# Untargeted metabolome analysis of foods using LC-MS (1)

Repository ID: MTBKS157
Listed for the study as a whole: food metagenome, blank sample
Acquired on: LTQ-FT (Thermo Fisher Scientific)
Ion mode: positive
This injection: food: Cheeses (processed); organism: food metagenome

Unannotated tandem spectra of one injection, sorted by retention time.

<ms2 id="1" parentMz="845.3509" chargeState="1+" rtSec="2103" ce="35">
<mzs>358.163 585.519 586.223 681.245 699.216 700.314 714.495 732.429 733.476 827.285 828.357</mzs>
<intensities>3 6 20 5 100 3 4 6 2 9 2</intensities>
</ms2>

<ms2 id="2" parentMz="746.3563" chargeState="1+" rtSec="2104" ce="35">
<mzs>241.190 259.157 354.278 372.126 465.151 467.247 483.260 501.315 504.348 568.018 569.308 578.312 586.349 596.243 614.277 707.327 711.321 728.360 729.343</mzs>
<intensities>2 6 7 11 2 6 29 12 2 6 4 6 14 48 100 3 2 11 12</intensities>
</ms2>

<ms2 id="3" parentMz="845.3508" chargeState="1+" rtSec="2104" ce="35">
<mzs>358.270 585.566 586.224 671.123 681.251 699.170 714.482 732.431 827.312</mzs>
<intensities>3 5 20 2 5 100 4 5 8</intensities>
</ms2>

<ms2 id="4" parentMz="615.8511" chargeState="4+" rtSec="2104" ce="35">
<mzs>431.875 549.951 555.173 572.200 576.443 578.991 583.455 600.628 647.204 658.792 701.682 702.312 739.787 740.595 777.589 1965.473 1969.247 1993.991</mzs>
<intensities>2 3 19 4 9 4 100 15 3 4 4 5 47 8 40 3 3 3</intensities>
</ms2>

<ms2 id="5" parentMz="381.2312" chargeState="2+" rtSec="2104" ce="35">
<mzs>182.941 211.038 267.327 276.131 324.854 338.126 349.575 351.908 372.501 423.385 437.399 442.215 533.479 534.357 551.406 552.472 600.438 615.422 633.544 648.435 649.547</mzs>
<intensities>3 7 3 3 100 2 6 3 5 5 5 3 2 3 39 7 2 9 2 83 16</intensities>
</ms2>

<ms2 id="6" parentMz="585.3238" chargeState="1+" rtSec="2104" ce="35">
<mzs>226.139 240.234 241.163 258.083 321.309 334.209 339.210 355.327 357.198 358.141 371.321 375.260 438.356 440.336 468.281 472.295 486.346 524.740 525.500 539.467 567.485 575.714</mzs>
<intensities>10 7 4 6 4 16 15 14 54 12 6 20 12 9 100 65 12 5 5 10 28 7</intensities>
</ms2>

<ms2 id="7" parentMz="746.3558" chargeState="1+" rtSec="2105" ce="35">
<mzs>259.089 354.131 372.267 467.160 483.257 501.310 504.270 550.289 568.057 569.241 578.366 586.368 596.271 614.256 707.191 710.426 728.268 729.391</mzs>
<intensities>4 7 10 5 30 13 3 2 7 4 6 16 48 100 5 3 12 11</intensities>
</ms2>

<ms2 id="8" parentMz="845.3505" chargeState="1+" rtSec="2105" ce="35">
<mzs>358.267 585.578 586.251 671.130 681.344 699.224 700.243 714.537 732.455 827.274</mzs>
<intensities>3 7 19 3 5 100 3 5 6 9</intensities>
</ms2>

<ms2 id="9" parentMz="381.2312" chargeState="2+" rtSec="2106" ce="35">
<mzs>147.011 183.108 211.062 267.305 276.351 324.866 338.108 349.453 351.867 372.747 423.452 437.324 442.406 502.367 533.535 534.398 551.381 552.527 615.380 616.432 648.445 649.543</mzs>
<intensities>3 4 8 6 3 100 2 3 3 5 5 4 3 4 3 4 37 6 10 4 85 21</intensities>
</ms2>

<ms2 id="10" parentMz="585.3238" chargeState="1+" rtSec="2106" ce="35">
<mzs>226.101 240.170 241.009 258.091 334.168 339.234 355.345 357.250 358.173 371.249 375.196 438.350 440.387 451.404 468.295 472.327 486.319 524.797 539.423 563.379 567.355 575.701</mzs>
<intensities>10 6 5 10 12 15 10 58 14 7 22 12 9 5 100 62 15 6 10 6 30 6</intensities>
</ms2>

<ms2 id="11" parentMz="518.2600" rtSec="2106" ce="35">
<mzs>215.031 411.298 412.008 466.810 480.807 508.300 509.347</mzs>
<intensities>2 100 3 3 27 2 3</intensities>
</ms2>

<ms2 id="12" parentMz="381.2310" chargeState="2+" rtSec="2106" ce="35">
<mzs>147.135 183.103 210.944 267.289 276.299 324.909 349.337 349.998 351.719 372.906 423.367 437.398 442.357 534.535 551.430 552.344 598.475 615.368 616.592 648.470 649.552</mzs>
<intensities>2 3 7 3 4 100 4 3 2 9 6 5 2 4 32 9 2 10 3 87 21</intensities>
</ms2>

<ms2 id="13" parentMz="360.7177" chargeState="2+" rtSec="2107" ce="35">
<mzs>182.074 230.197 270.172 279.154 280.220 329.394 337.656 342.145 351.762 369.314 392.334 424.316 426.334 442.331 443.401 491.071 539.421 560.410 589.425</mzs>
<intensities>5 9 5 66 2 2 5 7 11 3 4 2 3 100 4 6 21 3 4</intensities>
</ms2>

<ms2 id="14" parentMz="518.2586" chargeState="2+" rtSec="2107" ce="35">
<mzs>411.309 412.131 466.943 480.818 509.342 821.488 847.404</mzs>
<intensities>100 3 3 26 2 15 2</intensities>
</ms2>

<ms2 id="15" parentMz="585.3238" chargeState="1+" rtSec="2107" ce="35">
<mzs>226.161 240.084 241.134 258.145 321.255 334.218 339.170 355.263 357.225 358.159 371.268 375.267 438.394 440.319 468.287 472.331 486.358 525.045 539.305 563.352 567.266 568.418</mzs>
<intensities>11 8 6 6 5 10 18 8 54 12 6 17 17 10 100 59 19 7 9 7 32 5</intensities>
</ms2>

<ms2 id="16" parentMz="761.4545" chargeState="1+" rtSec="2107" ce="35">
<mzs>226.179 321.311 339.336 389.205 405.235 423.374 474.187 502.168 533.349 534.412 551.455 570.539 587.464 597.496 598.501 615.396 633.497 648.366 725.459 726.631 743.446</mzs>
<intensities>2 3 2 9 5 20 6 29 8 11 14 2 21 4 15 46 13 14 3 3 100</intensities>
</ms2>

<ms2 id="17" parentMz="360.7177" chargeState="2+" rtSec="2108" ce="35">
<mzs>181.985 229.067 230.195 279.212 329.166 337.702 342.103 351.731 369.254 392.296 407.312 424.322 442.291 443.302 491.195 539.375 540.459 560.277 589.531</mzs>
<intensities>6 3 6 64 3 5 10 11 3 5 2 3 100 8 4 23 3 2 2</intensities>
</ms2>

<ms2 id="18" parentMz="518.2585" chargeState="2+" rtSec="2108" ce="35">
<mzs>215.010 411.286 466.820 480.791 509.237 821.601 847.452</mzs>
<intensities>2 100 2 23 2 15 2</intensities>
</ms2>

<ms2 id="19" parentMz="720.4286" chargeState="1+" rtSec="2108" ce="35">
<mzs>279.173 311.242 341.369 343.338 369.313 392.336 407.146 414.399 424.325 442.319 539.475</mzs>
<intensities>4 3 3 5 10 4 4 4 4 100 3</intensities>
</ms2>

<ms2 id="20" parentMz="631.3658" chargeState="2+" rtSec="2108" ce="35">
<mzs>452.301 454.313 490.474 507.546 516.526 543.277 548.407 552.165 557.203 566.066 574.956 585.370 586.493 622.713 660.574 677.489 678.515 798.085 902.559 1020.555 1021.728 1031.549</mzs>
<intensities>2 4 2 7 16 2 3 11 11 100 5 24 5 17 4 29 11 6 4 11 5 3</intensities>
</ms2>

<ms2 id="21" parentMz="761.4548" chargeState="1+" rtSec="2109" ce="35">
<mzs>321.295 389.275 405.434 423.317 474.412 501.205 502.366 533.357 534.525 551.440 570.521 587.471 597.500 598.513 615.354 633.400 648.543 725.463 726.478 740.910 743.508 744.471</mzs>
<intensities>3 8 4 20 10 3 24 8 9 12 3 23 3 14 47 9 13 3 4 7 100 2</intensities>
</ms2>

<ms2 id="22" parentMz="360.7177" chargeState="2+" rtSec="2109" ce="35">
<mzs>181.986 229.063 230.170 279.222 329.316 337.851 342.084 351.775 392.208 407.330 442.358 443.455 491.140 539.432 540.552 560.328 589.567</mzs>
<intensities>5 3 8 65 3 5 17 9 4 3 100 8 4 23 2 3 3</intensities>
</ms2>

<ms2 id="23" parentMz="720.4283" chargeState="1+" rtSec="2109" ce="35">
<mzs>279.161 311.290 341.355 343.317 369.310 392.330 407.349 414.326 424.385 442.354 539.492 702.430</mzs>
<intensities>5 3 3 5 10 6 4 3 6 100 2 2</intensities>
</ms2>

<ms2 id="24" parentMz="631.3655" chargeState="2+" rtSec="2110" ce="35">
<mzs>454.264 507.251 516.544 552.073 557.243 558.084 566.103 574.894 585.368 586.399 622.714 659.553 660.411 677.495 678.567 755.325 797.608 883.425 902.664 1020.531 1021.572 1031.569</mzs>
<intensities>4 6 14 10 13 2 100 3 22 6 21 2 3 26 7 3 3 4 3 9 5 3</intensities>
</ms2>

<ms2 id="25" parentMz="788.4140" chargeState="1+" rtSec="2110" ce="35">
<mzs>268.991 286.161 382.330 399.436 483.465 500.323 510.841 511.451 528.427 546.350 612.546 629.521 640.462 657.446 658.514 675.452 676.552 729.465 753.352 770.622 771.517 772.637</mzs>
<intensities>2 3 3 4 2 5 3 9 32 3 2 10 12 45 19 87 2 3 4 19 100 4</intensities>
</ms2>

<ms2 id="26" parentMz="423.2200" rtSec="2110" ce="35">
<mzs>132.040 243.138 261.149 348.846 357.764 372.169 390.263 400.252 405.272 414.293</mzs>
<intensities>5 16 11 2 22 3 6 23 24 100</intensities>
</ms2>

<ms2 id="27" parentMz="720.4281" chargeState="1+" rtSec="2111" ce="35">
<mzs>279.194 311.310 329.384 341.354 343.219 369.269 392.367 407.273 414.378 424.384 442.339 539.352</mzs>
<intensities>4 3 3 4 6 10 6 4 3 4 100 2</intensities>
</ms2>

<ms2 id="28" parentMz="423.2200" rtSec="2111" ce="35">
<mzs>132.058 243.034 261.114 343.354 348.699 357.795 372.193 390.218 391.166 400.269 400.969 405.215 414.305</mzs>
<intensities>6 22 14 3 5 18 3 7 3 26 2 20 100</intensities>
</ms2>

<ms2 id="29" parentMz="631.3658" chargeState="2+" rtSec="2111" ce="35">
<mzs>454.288 507.503 509.494 516.513 548.576 552.131 557.221 566.113 585.341 586.368 613.836 622.693 660.470 677.502 678.599 797.872 798.568 902.617 1020.615 1021.623 1031.704</mzs>
<intensities>4 8 4 16 3 9 10 100 25 4 3 21 3 32 7 4 2 3 9 4 2</intensities>
</ms2>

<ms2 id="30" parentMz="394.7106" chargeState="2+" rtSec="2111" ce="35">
<mzs>132.059 243.145 245.087 261.152 286.184 329.223 371.773 376.639 385.730 528.474 543.411 639.468 657.433</mzs>
<intensities>4 5 2 4 2 5 12 7 34 23 5 3 100</intensities>
</ms2>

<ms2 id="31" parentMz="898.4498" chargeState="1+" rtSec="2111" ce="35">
<mzs>411.141 437.253 472.339 524.327 552.444 569.373 635.347 638.406 653.343 656.373 661.478 748.405 766.449 880.475 881.540</mzs>
<intensities>2 2 3 9 5 63 4 3 6 65 2 22 100 15 8</intensities>
</ms2>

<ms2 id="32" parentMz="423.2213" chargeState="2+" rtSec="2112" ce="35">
<mzs>131.975 243.169 261.110 348.758 357.693 390.135 400.343 405.234 414.295 456.385 567.291 585.414 586.410 632.341 680.570 714.425 715.464</mzs>
<intensities>5 14 7 3 12 3 15 12 65 10 9 48 3 2 2 100 6</intensities>
</ms2>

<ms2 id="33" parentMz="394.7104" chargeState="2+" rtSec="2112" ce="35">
<mzs>132.049 243.108 261.105 329.151 371.695 376.724 385.694 528.436 543.416 639.394 657.414</mzs>
<intensities>5 6 8 3 14 7 44 27 6 2 100</intensities>
</ms2>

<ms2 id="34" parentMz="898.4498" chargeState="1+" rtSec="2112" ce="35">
<mzs>472.362 506.416 524.342 552.288 569.375 633.321 635.266 638.448 639.419 653.389 656.352 661.315 738.331 748.482 766.493 880.404 881.427</mzs>
<intensities>3 3 11 7 67 3 4 4 3 6 72 3 2 20 100 12 11</intensities>
</ms2>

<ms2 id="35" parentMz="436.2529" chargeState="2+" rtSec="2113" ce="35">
<mzs>175.049 211.115 228.030 288.258 357.220 379.782 401.390 410.364 418.983 427.669 428.378 454.226 515.448 550.288 567.338 644.490 645.499 663.406 680.348 697.403 758.491 769.525</mzs>
<intensities>12 8 20 19 12 7 9 8 41 89 7 7 26 7 10 100 23 10 16 7 21 7</intensities>
</ms2>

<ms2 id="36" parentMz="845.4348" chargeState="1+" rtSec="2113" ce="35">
<mzs>326.365 343.249 428.341 437.241 456.355 550.350 557.413 568.207 585.431 586.279 631.531 671.049 673.279 681.428 686.427 697.427 699.201 714.439 732.432 810.449 827.347 828.611</mzs>
<intensities>5 3 4 3 8 4 8 5 58 17 5 4 4 4 11 9 90 57 100 15 19 3</intensities>
</ms2>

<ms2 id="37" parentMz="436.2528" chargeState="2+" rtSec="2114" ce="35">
<mzs>175.113 211.107 228.151 288.304 357.251 379.878 401.415 419.121 427.704 428.458 454.181 515.422 567.360 584.388 644.506 645.458 663.327 680.369 681.360 697.328 758.551 769.524</mzs>
<intensities>8 5 17 16 9 6 13 37 68 9 5 28 12 8 100 17 8 12 5 9 19 7</intensities>
</ms2>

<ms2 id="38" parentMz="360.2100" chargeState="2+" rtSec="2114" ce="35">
<mzs>131.966 182.028 201.119 211.060 228.993 230.200 270.238 279.123 324.248 337.781 342.094 351.758 392.238 442.343 491.313 539.369 560.373</mzs>
<intensities>14 2 3 7 27 3 3 28 7 3 100 8 2 59 4 15 3</intensities>
</ms2>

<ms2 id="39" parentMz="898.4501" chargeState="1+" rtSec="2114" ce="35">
<mzs>411.359 437.274 472.353 524.378 550.304 552.477 569.328 635.401 638.477 653.426 656.352 661.311 748.465 766.473 880.430 881.562</mzs>
<intensities>2 3 2 11 2 9 64 3 3 6 72 4 18 100 15 6</intensities>
</ms2>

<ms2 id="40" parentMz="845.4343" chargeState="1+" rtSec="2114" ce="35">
<mzs>326.276 343.277 358.348 456.348 550.467 557.461 568.365 585.431 586.327 603.390 631.443 669.503 681.252 686.484 697.423 699.189 714.440 731.942 732.547 810.581 827.367 828.690</mzs>
<intensities>4 7 4 9 3 10 10 54 19 5 4 4 5 15 14 100 70 6 97 19 22 5</intensities>
</ms2>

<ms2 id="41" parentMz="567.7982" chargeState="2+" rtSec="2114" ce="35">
<mzs>246.220 436.284 445.343 493.240 501.814 502.456 550.490 558.824 661.267 699.460 790.506 889.576 1002.574 1003.712</mzs>
<intensities>4 14 14 6 100 3 3 3 3 15 5 35 34 5</intensities>
</ms2>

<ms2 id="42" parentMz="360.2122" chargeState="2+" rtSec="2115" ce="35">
<mzs>132.000 210.958 228.990 279.140 324.101 342.104 351.736 442.307 539.500</mzs>
<intensities>13 5 27 17 9 100 2 35 8</intensities>
</ms2>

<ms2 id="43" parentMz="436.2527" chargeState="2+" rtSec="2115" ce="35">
<mzs>175.099 211.033 228.068 288.321 357.220 379.686 401.346 419.029 427.657 428.378 454.119 515.416 550.153 567.250 584.321 644.495 645.540 663.464 680.290 697.353 758.500 769.512</mzs>
<intensities>8 7 19 16 10 7 12 34 85 9 7 29 6 12 7 100 19 5 16 6 23 8</intensities>
</ms2>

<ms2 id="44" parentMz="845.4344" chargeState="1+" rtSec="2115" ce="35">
<mzs>308.234 326.240 343.228 358.346 456.299 550.388 557.372 568.340 585.478 586.325 603.406 631.455 673.521 681.346 686.512 697.463 699.182 714.484 732.497 810.488 827.459 828.530</mzs>
<intensities>4 5 7 4 9 4 7 6 48 19 4 3 4 5 9 9 78 59 100 18 18 3</intensities>
</ms2>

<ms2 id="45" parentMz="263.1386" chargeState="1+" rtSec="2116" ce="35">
<mzs>115.928 119.949 246.130</mzs>
<intensities>100 24 8</intensities>
</ms2>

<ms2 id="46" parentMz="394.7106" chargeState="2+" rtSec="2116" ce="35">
<mzs>132.048 243.164 245.084 261.017 329.186 371.870 376.713 385.672 528.362 543.388 657.412</mzs>
<intensities>4 6 6 5 5 11 5 40 23 8 100</intensities>
</ms2>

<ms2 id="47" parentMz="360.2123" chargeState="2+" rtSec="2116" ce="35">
<mzs>132.066 201.172 211.069 229.081 279.221 324.054 342.080 442.319 539.357</mzs>
<intensities>14 3 5 28 5 6 100 10 3</intensities>
</ms2>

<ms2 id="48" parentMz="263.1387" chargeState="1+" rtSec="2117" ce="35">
<mzs>116.000 119.976 246.123</mzs>
<intensities>100 23 8</intensities>
</ms2>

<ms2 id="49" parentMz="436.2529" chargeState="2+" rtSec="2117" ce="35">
<mzs>175.123 211.110 228.039 288.236 357.232 379.980 401.481 419.036 427.691 428.442 515.417 516.387 567.282 584.276 644.529 645.509 663.243 680.295 697.401 758.530 759.472 769.467</mzs>
<intensities>13 7 18 18 10 7 13 33 99 17 24 10 12 7 100 32 8 16 10 19 8 9</intensities>
</ms2>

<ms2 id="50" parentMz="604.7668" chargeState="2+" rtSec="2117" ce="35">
<mzs>278.192 315.129 406.226 519.383 521.477 530.407 558.083 577.738 586.371 587.430 595.087 634.492 690.269 746.187 763.451 770.076 785.245 803.336 894.501 931.314 965.527 1059.579</mzs>
<intensities>13 15 55 12 12 41 15 14 12 19 13 14 13 38 27 26 14 100 17 40 29 38</intensities>
</ms2>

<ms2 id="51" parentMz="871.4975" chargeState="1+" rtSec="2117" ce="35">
<mzs>454.294 471.289 498.434 515.504 522.366 539.340 549.224 550.263 567.377 584.351 635.513 644.527 663.420 680.425 697.398 741.632 819.618 829.671 836.547 837.601 853.610 854.624</mzs>
<intensities>7 15 18 77 17 10 7 10 12 17 6 9 8 16 11 8 7 8 11 21 33 100</intensities>
</ms2>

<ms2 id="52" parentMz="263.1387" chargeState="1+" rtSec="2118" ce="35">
<mzs>116.025 119.947 246.144</mzs>
<intensities>100 20 8</intensities>
</ms2>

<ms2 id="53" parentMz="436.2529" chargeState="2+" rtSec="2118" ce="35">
<mzs>175.112 211.157 228.156 288.291 357.281 401.458 418.829 419.496 427.670 428.391 515.390 516.497 567.295 584.319 644.516 645.492 663.408 680.353 697.366 758.575 759.636 769.661</mzs>
<intensities>11 7 20 21 12 10 12 20 89 29 21 8 14 8 100 27 9 15 7 20 10 7</intensities>
</ms2>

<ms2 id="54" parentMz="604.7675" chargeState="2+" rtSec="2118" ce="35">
<mzs>278.133 315.120 406.288 446.157 530.310 557.735 575.255 577.721 586.330 587.477 594.833 634.420 745.738 746.434 763.432 769.964 785.297 803.333 894.487 931.332 965.521 1059.519</mzs>
<intensities>14 13 47 12 33 17 14 13 12 20 17 14 14 27 23 21 19 100 19 32 21 41</intensities>
</ms2>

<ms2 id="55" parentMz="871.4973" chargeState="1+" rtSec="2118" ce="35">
<mzs>339.045 341.298 471.353 498.363 515.396 522.425 539.474 550.365 567.334 584.375 626.612 635.423 644.471 662.303 663.413 680.446 697.464 741.560 836.627 837.613 853.589 854.530</mzs>
<intensities>5 7 7 18 74 11 9 7 11 18 5 11 10 5 8 8 9 10 10 10 28 100</intensities>
</ms2>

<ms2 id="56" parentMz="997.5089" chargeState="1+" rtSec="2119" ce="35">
<mzs>363.315 446.368 474.260 571.362 656.438 667.423 684.368 781.510 789.443 979.455 980.506</mzs>
<intensities>2 3 22 7 16 2 100 3 4 3 4</intensities>
</ms2>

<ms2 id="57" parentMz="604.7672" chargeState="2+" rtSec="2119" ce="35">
<mzs>278.152 315.095 406.374 446.120 530.439 557.953 575.241 577.538 586.646 587.512 594.953 634.524 690.287 746.100 763.376 770.147 785.260 803.286 894.420 931.363 965.563 1059.486</mzs>
<intensities>12 14 49 10 39 25 14 17 11 18 16 14 11 28 22 22 11 100 16 37 28 50</intensities>
</ms2>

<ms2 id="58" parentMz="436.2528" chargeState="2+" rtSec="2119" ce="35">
<mzs>175.132 211.113 228.117 288.237 357.197 379.947 401.331 419.069 419.915 427.700 428.469 515.431 516.498 550.184 567.205 584.300 644.529 645.500 663.275 680.333 697.420 758.543</mzs>
<intensities>12 9 22 18 12 8 12 28 7 98 25 27 7 7 13 9 100 34 8 13 9 22</intensities>
</ms2>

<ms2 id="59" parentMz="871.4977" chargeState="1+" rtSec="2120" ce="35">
<mzs>341.296 453.522 454.323 471.175 498.534 515.392 522.265 539.182 549.133 550.199 567.392 584.388 635.405 644.420 652.502 680.438 697.485 724.518 741.418 837.690 853.660 854.612</mzs>
<intensities>8 9 5 9 7 76 15 14 6 6 14 12 9 11 8 8 7 8 7 10 24 100</intensities>
</ms2>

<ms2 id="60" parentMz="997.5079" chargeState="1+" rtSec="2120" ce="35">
<mzs>363.290 474.270 571.344 656.485 684.372 781.439 789.488 979.492 980.687</mzs>
<intensities>2 17 7 14 100 2 6 2 3</intensities>
</ms2>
